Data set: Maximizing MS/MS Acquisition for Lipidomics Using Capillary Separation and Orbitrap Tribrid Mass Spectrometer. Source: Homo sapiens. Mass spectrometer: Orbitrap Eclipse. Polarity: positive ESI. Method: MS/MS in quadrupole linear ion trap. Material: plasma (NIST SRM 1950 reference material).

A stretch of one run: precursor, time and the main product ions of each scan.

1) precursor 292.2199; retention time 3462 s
strong (>30%): 56.911 57.962 69.066 70.993 85.047 85.905 95.127 97.078 99.010 106.948 110.996 120.995 130.908 142.076 150.005 166.799 172.049 179.122 179.931 183.006 188.220 204.824 225.103 229.258 256.743 274.040 277.159
medium (5-30%): 135.126

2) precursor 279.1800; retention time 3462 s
strong (>30%): 148.991 150.036
medium (5-30%): 57.032 57.950 87.080 100.976
weak (<5%): 59.014 218.139 238.943

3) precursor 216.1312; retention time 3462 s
strong (>30%): 83.032 88.118 123.029 134.038 159.991
medium (5-30%): 57.008 70.075 70.949 100.031 109.965 112.012 113.953 120.146 121.013 122.104 128.148 130.098 132.118 135.133 145.963 157.984 162.031 162.910 170.091 181.146 187.976 197.927 199.203

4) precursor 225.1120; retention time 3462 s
strong (>30%): 81.023 105.018
medium (5-30%): 56.963 68.919 78.976 83.031 94.966 99.062 111.115 123.161 146.975 209.070
weak (<5%): 71.047 84.991 93.081 109.052 118.966 155.040 156.935 165.063 196.985

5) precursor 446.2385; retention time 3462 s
strong (>30%): 99.031 360.067
medium (5-30%): 72.924 91.052 148.962 150.130 166.977 203.131 204.026 204.933 225.076 226.168 325.699 342.000 358.937
weak (<5%): 71.042 92.024 167.967 224.049 241.028 268.963 340.855 430.099

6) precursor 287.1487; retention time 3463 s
strong (>30%): 69.004 99.085 111.089 161.942 218.057 268.933
medium (5-30%): 54.921 56.984 62.902 71.103 72.967 113.053 117.017 123.003 124.999 142.928 144.965 159.068 161.102 163.124 171.139 172.012 199.203 214.988 216.010 220.067 245.879 271.111

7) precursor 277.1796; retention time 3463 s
strong (>30%): 56.971 59.968 177.918 236.055
medium (5-30%): 42.928 55.001 71.024 83.032 83.994 92.961 107.078 124.928 134.028 149.945 156.823 158.016 160.038 162.080 172.852 187.144 201.875 204.181 207.084 219.191 232.128 249.119 253.886 259.874

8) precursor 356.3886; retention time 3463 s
strong (>30%): 57.027 73.019 90.895 286.017
medium (5-30%): 70.938 74.035 84.992 92.111 95.985 96.954 99.066 101.956 118.149 161.064 177.154 186.789 191.103 194.856 248.842 249.187 253.175 269.227 269.992 284.893 296.019 303.090 310.298 323.999

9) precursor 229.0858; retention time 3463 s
strong (>30%): 100.113 229.084
medium (5-30%): 55.003 57.056 68.955 83.065 88.082 108.094 114.077 115.053 150.953
weak (<5%): 67.024 95.077 97.097 104.990 109.136 140.927 211.197

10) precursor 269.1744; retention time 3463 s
strong (>30%): 98.984
medium (5-30%): 54.954 56.970 69.016 81.098 82.982
weak (<5%): 97.063

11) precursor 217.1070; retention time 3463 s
strong (>30%): 95.014 140.941
medium (5-30%): 76.899 105.062
weak (<5%): 161.074 201.135 203.153

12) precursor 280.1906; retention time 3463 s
strong (>30%): 148.983 149.939
medium (5-30%): 56.966 57.962 101.090 207.102
weak (<5%): 86.944 238.211

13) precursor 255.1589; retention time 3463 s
strong (>30%): 54.979 56.953 69.000 70.988 82.964 85.064 94.988 97.079 99.039 114.116 121.083 137.121 142.072
medium (5-30%): 96.072 107.041 109.105 111.090 135.066 144.969 148.987 158.992 185.037 191.137 199.148 201.009 209.161 211.112 237.104

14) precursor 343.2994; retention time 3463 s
strong (>30%): 72.928 90.938 104.977 163.032
medium (5-30%): 56.949 71.006 75.015 93.077 99.063 100.125 101.059 115.152 119.040 123.062 135.162 177.949 179.029 202.186 215.168 220.060 231.164 239.897 243.234 265.046 297.203 300.982 325.276 326.938

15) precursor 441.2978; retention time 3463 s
strong (>30%): 99.035
medium (5-30%): 58.901 100.010 117.048 121.130 184.127 216.146 217.002 231.094 259.910 296.158 334.935 352.234 352.926 353.265 411.838 419.687
weak (<5%): 122.912 181.026 233.126 236.901 299.735 310.135 354.266 379.143 389.360 407.103 425.094

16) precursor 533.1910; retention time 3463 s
strong (>30%): 148.976 221.057 222.004 225.118 226.847 239.029 240.956 301.061
medium (5-30%): 72.038 91.029 131.120 166.871 167.960 222.921 225.862 228.943 239.885 287.063 295.166 299.008 307.119 339.729 369.175 371.119 432.386 464.427 479.243 517.323

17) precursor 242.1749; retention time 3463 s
strong (>30%): 54.916 57.012 102.086 113.081 225.072
medium (5-30%): 67.085 68.994 71.069 81.081 85.072 94.976 96.954 109.021 117.055 119.043 123.030 127.055 140.866 143.112 149.006 159.056 173.200 179.110 186.866 187.185 197.125 202.024 214.912

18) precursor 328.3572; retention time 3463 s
strong (>30%): 221.071 225.089 239.083
medium (5-30%): 57.016 72.977 85.090 98.964 153.950
weak (<5%): 68.878 89.092 111.035 164.048 174.162 180.994 216.023 232.991 310.180

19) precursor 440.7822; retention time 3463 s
strong (>30%): 99.020 100.038 352.963
medium (5-30%): 101.982 123.083 135.051 144.145 162.005 202.199 216.161 227.037 237.152 241.893 244.236 252.983 253.953 283.923 298.946 314.998 317.383 317.993 347.792 353.356 359.806 369.929 385.920 387.958 424.392

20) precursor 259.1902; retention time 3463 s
strong (>30%): 113.050
medium (5-30%): 57.047 60.015 98.924 110.992 112.022 127.977 154.901 160.037 172.948 181.154 187.042 202.182 215.948 235.877
weak (<5%): 57.951 85.945 88.076 109.960 117.015 121.134 128.922 137.141 161.117 177.919 185.943 207.050 231.879

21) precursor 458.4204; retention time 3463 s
strong (>30%): 127.127 202.929 365.222
medium (5-30%): 85.987 88.029 109.065 116.009 123.085 128.833 142.020 149.046 154.979 168.064 171.145 176.099 180.883 191.217 192.865 241.105 273.965 290.272 294.138 318.036 336.763 341.108 351.168 380.137 414.409

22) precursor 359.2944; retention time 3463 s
strong (>30%): 99.090 100.053
medium (5-30%): 54.926 177.121 270.097 341.141
weak (<5%): 72.909 91.070 225.011 225.896 269.126

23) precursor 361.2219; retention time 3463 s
strong (>30%): 99.042 129.028 162.862 185.056 343.279
medium (5-30%): 56.934 69.012 70.971 72.935 85.034 86.078 93.047 96.989 99.970 104.903 111.138 115.106 124.981 148.810 150.023 163.187 164.053 190.868 273.085 285.215 315.003 336.878 342.923

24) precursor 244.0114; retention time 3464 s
strong (>30%): 54.964 83.034 112.011 159.867
medium (5-30%): 57.935 72.999 84.948 102.977 116.950 129.981 131.999 133.910 141.937 157.870 169.962 177.942 187.875 213.882 216.071 226.033 233.979
weak (<5%): 155.039 161.022 162.012 185.956

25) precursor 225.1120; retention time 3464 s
strong (>30%): 84.921
medium (5-30%): 55.015 55.934 56.909 80.991 82.045 102.939 107.066 120.079 183.107
weak (<5%): 79.014 91.048 95.042 104.945 105.988

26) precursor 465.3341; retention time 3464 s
strong (>30%): 361.894 432.087
medium (5-30%): 71.073 72.979 148.958 166.997 222.913 226.122 327.800 335.095 341.827 343.792 346.961 359.003 360.132 361.008 362.365 392.192 431.250 437.091 447.280 448.154 449.993
weak (<5%): 150.140 265.028 321.080 326.939 365.651

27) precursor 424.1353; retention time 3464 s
strong (>30%): 99.052
medium (5-30%): 56.899 352.011
weak (<5%): 311.143 352.429 352.936 407.170

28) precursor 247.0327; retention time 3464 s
strong (>30%): 223.948
medium (5-30%): 57.007 58.917 69.004 70.950 85.959 93.022 95.128 107.101 114.989 116.031 121.054 123.079 133.071 135.095 140.063 145.050 149.065 161.831 162.941 173.133 175.175 177.121 189.201 201.094 204.956 219.092 229.093

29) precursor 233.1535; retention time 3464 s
strong (>30%): 58.937 84.906 95.084 105.142 107.129 133.021 144.948 159.084 160.904 162.972 176.900 187.137 190.988 205.026 215.213 218.826
medium (5-30%): 68.909 90.990 93.111 99.110 121.130 131.064 135.154 148.999 171.089 173.028 175.114 214.857

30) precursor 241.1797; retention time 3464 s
strong (>30%): 54.972 57.015 68.946 70.979 83.002 97.019 104.974 110.982 125.027 135.126 212.942 223.034
medium (5-30%): 81.048 84.939 95.059 100.091 109.095 112.941 118.949 121.034 139.100 144.898 154.966 158.959 167.100 181.053 197.183 205.069

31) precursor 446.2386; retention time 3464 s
strong (>30%): 85.098 99.010 149.017 360.971
medium (5-30%): 56.991 71.032 72.948 75.014 91.028 93.054 100.094 149.998 151.003 166.949 169.069 225.050 327.008 342.734 343.079 345.058 358.338 358.967 359.980 360.426
weak (<5%): 168.096 226.915 241.130 431.014

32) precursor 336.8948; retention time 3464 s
strong (>30%): 58.938 290.785 308.799 309.289
medium (5-30%): 83.060 87.058 91.051 121.027 125.899 138.938 142.070 158.940 171.940 190.046 200.958 206.966 210.157 221.001 226.913 235.070 243.745 250.830 273.074 291.159 295.836 299.219 300.865 313.865

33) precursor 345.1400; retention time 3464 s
strong (>30%): 90.878 123.121 163.046 164.955 177.034 204.028 221.918 257.151 327.284 328.039
medium (5-30%): 64.902 69.026 95.063 100.888 104.942 138.879 151.101 167.791 192.923 197.008 199.165 207.224 209.252 214.949 247.204 254.785 269.189 284.784

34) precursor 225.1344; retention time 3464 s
strong (>30%): 80.980 105.000
medium (5-30%): 56.966 68.968 79.088 95.078 97.122 99.039 109.123 146.984 197.157 208.942
weak (<5%): 67.085 92.901 119.058 165.001 169.078 207.048

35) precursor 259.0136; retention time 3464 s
strong (>30%): 54.959 57.026 69.061 99.002 101.072 109.016 111.132 128.966 149.021 177.172 213.080 214.819 241.012
medium (5-30%): 80.915 105.065 117.129 123.020 133.007 135.063 144.984 158.995 161.149 169.794 175.080 183.026 217.196 217.748 220.814

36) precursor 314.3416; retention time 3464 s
strong (>30%): 55.007 81.077 91.016 92.051 149.066 149.962 225.038
medium (5-30%): 56.953 99.046 153.088
weak (<5%): 79.012 97.072 225.758

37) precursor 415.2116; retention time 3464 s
strong (>30%): 91.075 119.119 344.970
medium (5-30%): 72.911 348.284 380.086 397.365 398.840
weak (<5%): 80.938 128.902 163.013 179.981 197.132 274.149 326.898 332.935 369.168

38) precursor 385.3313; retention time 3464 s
strong (>30%): 221.093 225.063 238.995
medium (5-30%): 72.996 90.981 98.995 149.016 159.994 167.044 226.991 243.989 295.062 298.965
weak (<5%): 171.854 215.893 280.940

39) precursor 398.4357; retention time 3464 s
strong (>30%): 56.894 111.111
medium (5-30%): 60.001 70.975 83.882 87.009 95.043 97.020 110.133 115.134 124.962 146.826 150.950 151.977 173.005 188.086 191.235 199.171 214.122 228.100 229.255 266.303 282.204 294.291 301.084 312.828 332.856 345.261

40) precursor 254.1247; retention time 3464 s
strong (>30%): 57.005 95.026 98.937 121.030 125.005 161.120 172.110 198.042 236.016
medium (5-30%): 57.962 59.059 69.059 70.940 83.101 84.008 85.954 87.041 96.078 103.091 103.995 120.089 162.135 173.073 194.108 209.146 210.057 212.187 230.796

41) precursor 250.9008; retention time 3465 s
strong (>30%): 58.945 98.940 149.036
medium (5-30%): 56.939 95.114 120.090 153.035 233.028
weak (<5%): 104.988 123.000 174.958 194.992 215.026 228.271

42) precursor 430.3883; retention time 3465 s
strong (>30%): 73.014 98.999 359.951
medium (5-30%): 75.059 84.048 86.077 91.025 100.932 140.178 149.165 167.000 168.011 188.980 203.987 205.102 205.989 215.950 226.012 229.120 259.758 276.304 288.104 325.806 341.729 350.270 358.787 412.056
weak (<5%): 187.149

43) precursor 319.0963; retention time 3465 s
strong (>30%): 98.969 121.069
medium (5-30%): 69.896 111.011 137.051 160.927 163.047 174.015 178.970 203.240 209.016 225.011 245.146 249.165 259.030 272.981 301.114
weak (<5%): 87.970 96.996 201.170 242.860 246.996 255.110 261.242 263.054 283.233 290.769 309.132

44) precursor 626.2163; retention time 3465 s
strong (>30%): 149.065 221.076 223.077 225.060 227.056 239.096 240.972 295.158 297.061 371.116
medium (5-30%): 72.985 90.990 166.932 168.953 222.092 226.137 228.926 240.017 283.044 296.133 299.026 300.155 300.982 313.075 314.088 314.967 355.171 369.121

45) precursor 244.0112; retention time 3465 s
strong (>30%): 69.002 115.143 161.871 218.004
medium (5-30%): 54.975 83.097 97.129 99.120 100.067 101.028 109.019 111.007 112.149 113.965 119.144 128.979 133.954 135.928 145.044 160.094 162.907 163.965 171.868 190.178 215.907 222.959 228.138 235.954

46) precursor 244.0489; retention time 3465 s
strong (>30%): 54.980 83.076 112.013 159.944 216.026
medium (5-30%): 57.972 72.977 84.957 102.967 116.927 129.952 132.005 157.946 161.955 169.891 187.831 226.065 233.937
weak (<5%): 56.985 86.033 114.110 123.104 142.136 177.995 184.195 213.766 232.025 234.256

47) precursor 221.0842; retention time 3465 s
strong (>30%): 149.020
medium (5-30%): 73.032 75.046 91.026 93.025 177.108 209.022
weak (<5%): 56.971 73.974 121.077

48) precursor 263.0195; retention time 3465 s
strong (>30%): 57.011 95.099 123.007 137.179 144.929 160.978 161.815 163.036 203.049 217.062 217.937 219.033 245.150
medium (5-30%): 65.068 68.940 80.963 85.053 97.041 107.101 113.103 118.883 133.070 135.053 147.009 165.033 175.056 207.153 227.028

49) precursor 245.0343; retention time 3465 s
strong (>30%): 144.936 160.953 162.973 217.114 221.979
medium (5-30%): 54.991 85.943 99.086 133.077 140.091 158.992 161.991 170.911 179.001 204.011 214.943 216.804 219.034
weak (<5%): 57.045 81.106 116.888 121.020 125.071 159.921 165.871 176.947 212.005 227.087

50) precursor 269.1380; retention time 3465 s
strong (>30%): 54.893 56.973 71.000 98.969 100.033 158.058
medium (5-30%): 57.964 59.052 68.993 71.911 82.021 83.003 125.151 133.990 146.180 153.127 153.855 184.122 197.180 197.893 199.932 207.849 209.173 217.159 228.133 230.888
weak (<5%): 103.075 134.845

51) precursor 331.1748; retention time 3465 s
strong (>30%): 98.988
medium (5-30%): 56.916 72.991 81.003 91.104 148.819 175.076 177.092 201.134 215.028 228.885 270.882 313.033
weak (<5%): 71.043 89.027 94.966 97.012 117.097 135.091 137.139 141.173 149.939 157.018 179.126 223.897 271.254 275.324 284.871
